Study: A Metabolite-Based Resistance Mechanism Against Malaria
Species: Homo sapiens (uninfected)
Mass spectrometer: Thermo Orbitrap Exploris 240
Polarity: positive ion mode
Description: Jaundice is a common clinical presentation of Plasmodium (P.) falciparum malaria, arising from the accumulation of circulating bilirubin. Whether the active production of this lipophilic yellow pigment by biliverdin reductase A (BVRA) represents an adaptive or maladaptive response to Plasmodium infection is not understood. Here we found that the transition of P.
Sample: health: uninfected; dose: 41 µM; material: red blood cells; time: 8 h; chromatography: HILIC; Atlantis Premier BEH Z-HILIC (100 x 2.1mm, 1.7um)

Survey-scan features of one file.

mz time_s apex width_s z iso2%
194.081 50 3.9e5 6 - -
152.070 50 2.8e5 5 - -
479.204 50 2.6e5 6 - -
200.164 50 2.4e5 6 - -
207.159 50 2.1e5 3 - -
657.254 50 1.3e5 6 - -
508.207 50 1.0e5 7 - -
287.139 50 9.9e4 7 - -
448.186 50 8.9e4 6 - -
673.285 50 8.5e4 4 - -
242.175 50 8.0e4 4 - -
510.223 50 6.7e4 6 - -
377.170 51 4.3e5 6 1 -
244.190 51 3.7e5 5 - -
226.180 51 3.0e5 5 - -
540.233 51 1.9e5 7 1 -
641.259 51 8.1e4 5 - -
242.102 52 4.0e5 7 - -
296.243 52 3.9e5 4 - -
316.117 52 3.0e5 4 - -
299.139 52 1.8e5 8 - -
454.388 52 1.4e5 4 - -
422.228 52 1.3e5 6 - -
258.279 52 1.1e5 6 - -
471.175 52 1.1e5 6 - -
395.181 52 1.1e5 6 - -
285.123 52 1.1e5 6 - -
268.211 52 9.4e4 6 - -
440.238 52 8.2e4 5 - -
295.211 52 8.1e4 4 - -
450.357 53 5.8e5 5 1 -
317.113 53 5.6e5 4 1 -
172.133 53 4.1e5 9 - -
331.165 53 3.6e5 5 - -
355.126 53 2.6e5 5 - -
228.123 53 2.5e5 4 - -
409.160 53 2.0e5 6 - -
342.212 53 1.8e5 6 - -
629.259 53 1.6e5 5 - -
524.202 53 1.6e5 6 - -
240.086 53 1.5e5 7 - -
496.207 53 1.4e5 6 - -
647.270 53 1.3e5 5 - -
440.373 53 1.2e5 4 - -
228.159 53 9.4e4 7 - -
229.191 53 8.7e4 8 - -
687.263 53 7.8e4 6 - -
356.227 53 7.1e4 4 - -
412.341 54 6.4e5 5 1 -
393.165 54 6.1e5 6 1 -
422.326 54 5.2e5 5 1 -
237.169 54 4.6e5 4 - -
268.175 54 3.6e5 4 - -
358.243 54 3.5e5 6 - -
370.243 54 2.9e5 6 - -
448.341 54 2.9e5 5 - -
528.233 54 2.9e5 5 1 -
378.202 54 2.8e5 6 - -
214.253 54 1.8e5 5 - -
421.160 54 1.5e5 5 - -
300.289 54 1.4e5 4 - -
198.149 54 1.4e5 5 - -
231.206 54 1.4e5 4 - -
216.159 54 1.2e5 8 - -
371.100 54 1.0e5 5 - -
390.357 54 8.6e4 4 - -
661.286 54 8.5e4 5 - -
445.288 54 8.1e4 4 - -
402.269 54 7.9e4 4 - -
419.144 54 7.7e4 5 - -
79.021 54 6.8e4 7 - -
226.107 55 6.2e5 4 - -
450.378 55 6.1e5 6 1 22
270.191 55 5.7e5 4 - -
298.186 55 4.4e5 6 1 -
370.295 55 4.3e5 5 - -
633.254 55 3.4e5 5 1 -
274.128 55 3.1e5 6 - -
494.191 55 2.4e5 5 - -
512.202 55 2.3e5 4 - -
494.404 55 2.3e5 4 - -
245.186 55 2.2e5 4 - -
312.201 55 2.1e5 6 - -
244.118 55 2.1e5 6 - -
652.410 55 1.7e5 4 - -
423.176 55 1.6e5 4 - -
116.107 55 1.1e5 16 - -
183.149 55 1.0e5 7 - -
452.181 55 7.7e4 4 - -
564.358 56 6.3e5 4 - -
391.149 56 6.3e5 4 - -
438.321 56 4.6e5 4 - -
608.384 56 4.3e5 4 - -
363.155 56 4.2e5 6 - -
193.143 56 3.5e5 5 - -
302.305 56 2.9e5 4 - -
442.352 56 2.9e5 5 - -
214.107 56 2.8e5 6 - -
464.336 56 2.7e5 4 - -
226.165 56 2.7e5 4 - -
253.164 56 2.6e5 4 - -
254.160 56 2.5e5 6 - -
544.228 56 2.0e5 5 - -
154.086 56 1.7e5 6 - -
349.139 56 1.5e5 10 - -
650.438 56 1.5e5 4 - -
381.165 56 1.3e5 7 - -
254.196 56 1.3e5 5 - -
407.144 56 6.9e4 8 - -
328.233 57 6.0e5 4 - -
431.384 57 5.8e5 5 - -
456.331 57 5.2e5 4 - -
316.211 57 4.3e5 3 - -
282.191 57 3.7e5 4 - -
171.185 57 3.6e5 3 - -
186.221 57 3.4e5 6 - -
302.102 57 3.4e5 5 - -
223.154 57 3.3e5 8 - -
171.149 57 3.0e5 93 - -
122.096 57 2.9e5 4 - -
139.123 57 2.8e5 6 - -
347.123 57 2.7e5 6 - -
228.232 57 2.7e5 4 - -
200.201 57 2.7e5 4 - -
594.376 57 2.6e5 4 - -
170.117 57 2.6e5 9 - -
238.165 57 2.4e5 3 - -
202.142 57 2.4e5 4 - -
125.107 57 2.4e5 4 - -
230.102 57 2.3e5 5 - -
241.191 57 2.2e5 6 - -
379.149 57 2.0e5 6 - -
188.128 57 2.0e5 5 - -
459.415 57 1.7e5 5 - -
317.149 57 1.5e5 12 - -
840.558 57 1.4e5 8 - -
200.091 57 1.4e5 4 - -
542.208 57 1.2e5 6 - -
560.220 57 1.1e5 6 - -
556.225 57 9.8e4 9 - -
210.076 57 9.2e4 10 - -
168.065 57 8.0e4 9 - -
232.081 57 7.4e4 7 - -
186.981 58 4.4e5 8 - -
181.988 58 2.5e5 7 - -
185.983 58 2.1e5 8 - -
794.443 58 1.9e5 3 - -
243.279 58 1.9e5 4 - -
178.122 58 1.1e5 5 - -
194.117 59 5.3e5 9 - -
100.112 59 2.6e5 12 - -
97.076 59 2.2e5 13 - -
184.144 59 1.9e5 5 - -
757.501 59 1.1e5 6 - -
118.122 59 7.8e4 8 - -
890.823 60 2.4e5 6 - -
797.106 61 5.2e5 4 - -
797.211 61 4.7e5 4 - -
841.223 61 4.5e5 4 - -
841.389 61 4.5e5 5 - -
797.159 61 4.3e5 4 - -
797.053 61 3.9e5 5 - -
841.278 61 3.7e5 4 - -
890.764 61 3.6e5 5 - -
841.166 61 3.5e5 4 3 -
757.251 61 3.5e5 4 - -
890.706 61 3.2e5 5 - -
796.947 61 3.1e5 4 - -
841.334 61 2.9e5 6 - -
890.881 61 2.7e5 4 - -
757.351 61 2.7e5 4 - -
757.402 61 2.4e5 5 - -
796.895 61 1.7e5 5 - -
757.100 61 1.6e5 6 - -
890.941 61 1.5e5 5 - -
797.316 61 1.5e5 5 - -
757.150 61 1.3e5 5 - -
797.369 61 1.1e5 5 - -
841.667 61 1.0e5 5 - -
730.549 61 6.8e4 7 - -
233.078 61 6.1e5 7 - -
841.445 61 4.3e5 5 - -
797.000 61 4.2e5 4 - -
797.264 61 2.8e5 6 - -
890.587 61 2.6e5 3 - -
841.556 61 2.4e5 5 - -
261.111 61 2.3e5 4 - -
757.200 61 2.1e5 3 - -
841.612 61 2.1e5 5 - -
757.453 61 1.9e5 6 - -
277.085 61 1.4e5 4 - -
131.118 61 1.2e5 22 - -
90.091 61 1.2e5 17 - -
891.059 61 1.1e5 6 - -
890.528 61 1.0e5 6 - -
189.052 61 9.8e4 13 - -
328.213 61 8.3e4 13 - -
243.183 61 6.8e4 6 - -
151.096 62 4.0e5 19 - -
118.086 62 3.1e5 17 - -
173.078 62 2.5e5 13 - -
168.123 62 1.2e5 19 - -
293.149 62 8.9e4 20 - -
150.055 63 4.6e5 15 1 -
284.187 63 3.3e5 11 1 -
283.191 63 1.1e5 9 - -
232.154 66 8.0e4 15 - -
196.154 68 1.3e5 17 - -
388.316 69 7.7e4 27 - -
98.096 71 1.6e5 9 - -
113.107 72 2.8e5 31 1 -
123.055 73 5.5e5 14 - -
240.161 73 7.8e4 15 - -
375.321 74 2.7e5 20 - -
175.086 74 1.6e5 18 1 -
88.075 74 3.0e5 25 1 -
115.123 75 1.7e5 22 - -
75.100 76 2.4e5 22 - -
123.055 77 6.4e5 12 - -
709.514 79 1.9e5 17 1 -
228.268 79 9.4e4 106 - -
144.982 80 2.7e5 16 - -
364.342 80 9.7e4 30 - -
310.222 80 8.1e4 8 - -
343.331 80 7.3e4 26 1 -
708.510 82 3.9e5 17 - -
432.280 82 1.4e5 17 - -
476.306 82 1.1e5 15 1 -
283.175 83 4.4e5 6 1 -
344.227 83 3.2e5 14 1 13
393.165 83 3.1e5 5 1 -
328.232 83 2.8e5 6 1 -
198.076 83 2.2e5 5 - -
287.080 83 1.9e5 137 - -
520.332 83 7.3e4 15 - -
398.326 84 6.4e5 4 - -
386.326 84 6.4e5 4 1 -
414.357 84 5.6e5 4 1 -
212.091 84 5.1e5 6 1 -
318.300 84 4.7e5 4 - -
170.117 84 3.6e5 4 - -
654.132 84 3.0e5 4 1 30
167.154 84 2.6e5 10 1 -
188.128 84 2.1e5 4 - -
388.254 84 1.9e5 15 - -
315.134 84 1.8e5 6 1 -
347.160 84 1.7e5 3 - -
210.110 84 1.6e5 6 - -
412.342 84 1.5e5 3 - -
370.295 84 1.4e5 4 - -
253.263 84 1.3e5 18 - -
422.326 84 1.2e5 3 - -
528.233 84 1.0e5 4 - -
333.144 84 9.6e4 5 - -
214.253 84 9.1e4 18 - -
277.104 85 3.2e5 4 - -
391.149 85 3.0e5 11 - -
261.130 85 2.7e5 4 - -
619.163 85 1.6e5 8 1 -
242.102 85 1.2e5 4 - -
328.213 85 1.1e5 6 - -
456.331 85 9.3e4 6 - -
300.182 85 6.6e4 6 - -
68.576 86 1.7e5 4 - -
182.190 86 8.5e4 8 - -
111.091 86 4.2e5 8 - -
217.104 86 3.7e5 4 - -
212.149 86 3.6e5 5 - -
233.078 86 3.0e5 5 - -
284.187 86 2.9e5 5 - -
133.086 86 1.1e5 6 - -
177.112 86 1.1e5 4 - -
283.190 86 7.3e4 5 - -
352.232 87 8.2e4 23 - -
186.221 88 3.2e5 6 - -
697.210 88 1.7e5 6 1 35
616.202 88 1.6e5 5 - -
380.336 88 1.5e5 93 - -
540.446 88 7.6e4 10 - -
334.337 89 1.4e5 239 - -
404.311 89 7.4e4 8 - -
288.216 90 1.9e5 4 - -
408.368 90 1.4e5 29 - -
452.394 90 1.4e5 24 - -
468.389 90 1.1e5 231 1 -
570.456 90 1.0e5 39 - -
512.415 90 1.0e5 25 - -
655.207 90 8.2e4 13 - -
735.269 90 7.4e4 6 - -
186.221 91 4.9e5 4 - -
76.039 91 3.3e5 24 - -
669.178 91 2.9e5 10 1 27
661.233 91 2.6e5 5 1 -
341.243 91 1.4e5 7 1 -
661.174 91 1.3e5 13 - -
68.243 91 1.1e5 10 - -
68.687 91 1.0e5 8 - -
154.045 91 1.0e5 7 - -
223.943 91 1.0e5 8 - -
779.132 91 9.8e4 4 - -
675.212 91 9.2e4 24 - -
556.441 91 7.8e4 31 - -
698.090 91 7.8e4 9 - -
286.201 92 4.1e5 4 - -
363.118 92 2.8e5 6 - -
407.144 92 1.4e5 5 - -
686.169 92 9.7e4 23 - -
803.296 92 8.6e4 6 1 -
420.331 92 7.1e4 68 - -
175.086 93 6.6e5 5 - -
243.206 93 5.9e5 3 - -
466.328 93 5.5e5 4 - -
260.112 93 5.0e5 5 - -
77.133 93 5.0e5 5 - -
480.344 93 4.8e5 3 - -
482.323 93 4.5e5 3 - -
202.180 93 4.5e5 3 - -
520.339 93 4.1e5 4 1 -
859.249 93 3.7e5 3 - -
377.134 93 3.6e5 3 - -
168.123 93 3.5e5 3 - -
331.128 93 3.5e5 4 - -
139.123 93 3.3e5 4 - -
120.048 93 3.1e5 5 - -
697.187 93 2.9e5 4 - -
173.078 93 2.8e5 3 - -
189.052 93 2.8e5 4 - -
349.139 93 2.7e5 3 - -
409.160 93 2.6e5 3 - -
200.091 93 2.5e5 4 - -
316.211 93 2.4e5 4 - -
227.175 93 2.1e5 3 - -
363.154 93 1.9e5 3 - -
379.149 93 1.8e5 4 - -
62.018 93 1.6e5 6 - -
301.957 93 1.4e5 7 - -
77.244 93 1.4e5 5 - -
200.200 93 1.4e5 5 - -
392.153 93 1.3e5 5 - -
375.155 93 1.2e5 3 - -
544.228 93 1.1e5 4 - -
229.191 93 1.1e5 5 - -
198.076 93 1.0e5 4 - -
219.174 93 9.8e4 3 - -
321.144 93 9.8e4 4 - -
272.185 93 8.9e4 5 - -
664.160 93 6.9e4 14 - -
482.360 94 4.9e5 4 1 -
510.354 94 4.0e5 4 1 -
518.321 94 1.8e5 3 - -
494.323 94 1.3e5 4 - -
170.081 94 1.1e5 5 - -
660.213 94 1.0e5 9 - -
720.234 94 1.0e5 13 1 -
620.187 94 8.9e4 7 - -
215.175 94 6.7e4 10 - -
128.143 95 2.7e5 3 - -
487.351 95 2.1e5 5 1 -
706.219 95 1.3e5 18 1 -
68.463 95 1.0e5 6 - -
617.204 95 8.7e4 12 - -
178.122 95 8.0e4 3 - -
682.168 95 7.3e4 11 - -
184.169 96 4.5e5 4 - -
168.065 96 4.4e5 4 - -
184.985 96 3.2e5 31 - -
616.209 96 3.1e5 8 - -
674.134 96 1.6e5 19 1 28
319.122 97 1.4e5 4 - -
690.108 97 1.4e5 34 1 -
94.032 97 9.6e4 14 - -
146.154 98 2.1e5 5 - -
194.117 98 1.8e5 15 - -
617.145 98 8.9e4 20 - -
293.149 98 6.4e5 5 1 -
139.050 99 2.6e5 5 - -
183.076 99 7.5e4 5 - -
180.138 99 6.8e4 7 - -
651.144 100 2.5e5 45 1 32
223.107 100 1.2e5 4 - -
256.111 100 7.8e4 7 - -
188.164 100 6.8e4 7 - -
132.102 101 2.7e5 77 - -
835.285 103 1.3e5 6 1 -
194.117 104 1.9e5 8 - -
102.127 105 3.8e5 7 1 -
80.024 106 6.2e5 15 - -
61.048 107 1.7e5 85 - -
784.237 109 1.8e5 15 1 -
200.091 109 9.9e4 8 - -
293.149 111 5.6e5 6 1 -
212.072 111 1.6e5 12 - -
118.122 111 9.6e4 9 - -
184.097 112 1.6e5 13 - -
783.234 112 4.0e5 14 - -
377.134 112 7.0e4 14 1 -
79.022 113 2.9e5 5 - -
168.068 113 1.9e5 4 1 -
168.070 113 8.8e4 12 1 -
244.075 114 7.8e4 6 - -
